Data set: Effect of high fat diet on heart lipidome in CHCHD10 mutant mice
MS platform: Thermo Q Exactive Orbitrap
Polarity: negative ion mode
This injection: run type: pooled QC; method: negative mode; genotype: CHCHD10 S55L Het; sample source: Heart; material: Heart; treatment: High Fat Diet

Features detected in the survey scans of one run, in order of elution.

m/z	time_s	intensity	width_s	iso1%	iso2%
918.4825	798	1.4e5	14	-	-
793.5033	798	1.2e5	12	55	-
761.5458	798	1.1e5	11	-	-
852.4807	800	8.9e4	13	-	-
784.4929	801	6.3e5	11	49	14
917.4801	801	2.6e5	12	91	-
782.5353	801	1.2e5	11	-	-
782.4987	805	8.3e4	11	50	-
856.5142	805	2.7e5	12	-	-
951.5378	806	1.4e5	13	54	23
743.4875	806	1.0e5	24	51	-
1194.7204	807	9.5e4	12	-	-
1193.7171	808	1.5e5	11	-	-
890.5179	809	1.7e5	12	54	-
821.5345	810	3.7e5	12	-	-
839.5198	810	9.8e4	11	-	-
1245.7088	813	8.6e4	10	-	-
1177.7216	813	5.2e5	11	67	25
863.5063	813	1.2e5	10	49	-
833.5166	814	9.4e4	11	-	-
905.5153	814	8.6e4	9	-	-
1474.8269	817	4.1e5	11	73	41
915.5508	817	3.2e5	10	51	-
930.4861	817	8.5e4	8	-	-
900.5670	818	6.5e5	10	-	-
966.5477	818	5.0e5	11	62	-
983.5367	818	1.1e5	11	-	-
960.5194	818	8.3e4	10	47	-
892.5324	818	2.5e5	10	55	-
652.4562	818	1.9e5	11	51	-
904.5117	818	1.2e5	12	-	-
1542.8127	818	9.0e4	7	-	-
888.5321	818	1.9e5	8	50	-
841.5352	818	1.2e5	11	62	13
1034.5350	819	1.4e5	11	67	28
930.9887	819	8.9e4	9	-	-
956.5188	819	8.4e4	11	-	-
883.5304	820	9.6e5	16	32	8
968.5544	820	8.7e4	9	-	-
902.5477	820	4.2e5	12	-	-
969.5311	821	9.1e4	11	-	-
903.5510	821	1.5e5	11	-	-
901.5432	822	8.9e5	11	-	-
557.4573	822	1.7e5	17	52	-
966.4947	823	1.3e5	10	-	-
813.4903	823	8.3e4	11	-	-
745.5028	824	8.2e5	12	46	13
854.4800	824	1.2e5	10	-	-
949.5062	825	3.4e5	11	49	-
837.4898	825	2.6e5	10	-	-
967.5006	825	9.4e4	13	-	-
838.4897	826	1.1e5	10	-	-
1017.4943	826	1.1e5	11	-	-
1193.7161	827	8.4e4	12	86	40
834.5079	828	3.7e5	11	52	-
925.5794	829	1.4e5	12	-	-
720.5381	830	4.3e5	11	28	5
743.4885	830	1.4e5	12	57	-
736.5249	831	1.0e5	9	-	-
719.5347	832	9.5e5	12	-	-
787.5223	832	1.8e5	10	58	-
722.4981	832	1.3e5	12	58	-
908.5382	832	4.5e5	11	-	-
924.5761	832	2.5e5	12	-	-
975.5239	833	8.9e4	10	-	-
907.5347	834	8.8e5	11	-	-
916.5314	834	2.2e5	12	-	-
909.5420	834	1.5e5	10	-	-
855.4769	836	1.4e5	10	-	-
917.5349	836	1.1e5	17	-	-
908.4967	837	2.1e5	11	-	-
840.5091	837	6.4e5	11	-	-
831.4759	837	8.5e4	9	-	-
870.4349	838	1.1e5	10	-	-
969.4628	838	1.3e5	8	-	-
1544.0401	838	1.0e5	8	-	-
902.4812	838	9.6e4	9	-	-
841.5083	839	1.7e5	9	23	-
924.4820	839	1.6e5	8	-	-
869.4911	839	1.4e5	9	52	-
871.4418	839	1.3e5	12	-	-
830.4813	839	1.2e5	14	-	-
856.4954	839	5.8e5	11	47	13
907.4929	839	3.9e5	10	-	-
891.4787	839	1.7e5	12	53	-
723.4611	839	1.4e5	13	-	-
1545.0442	840	1.1e5	8	50	-
913.4530	840	8.2e4	8	-	-
588.4665	840	5.7e5	13	40	-
901.4761	840	1.7e5	9	-	-
975.4784	840	1.3e5	9	-	-
897.4665	840	1.0e5	12	58	-
761.4957	841	2.4e5	12	-	-
829.4787	842	2.7e5	13	-	-
871.5499	842	1.5e5	12	56	-
760.4924	842	5.2e5	12	-	-
828.4801	842	2.9e5	9	-	-
896.4677	844	9.2e4	7	-	-
748.5129	844	8.9e4	10	47	-
813.5378	847	4.0e5	10	-	-
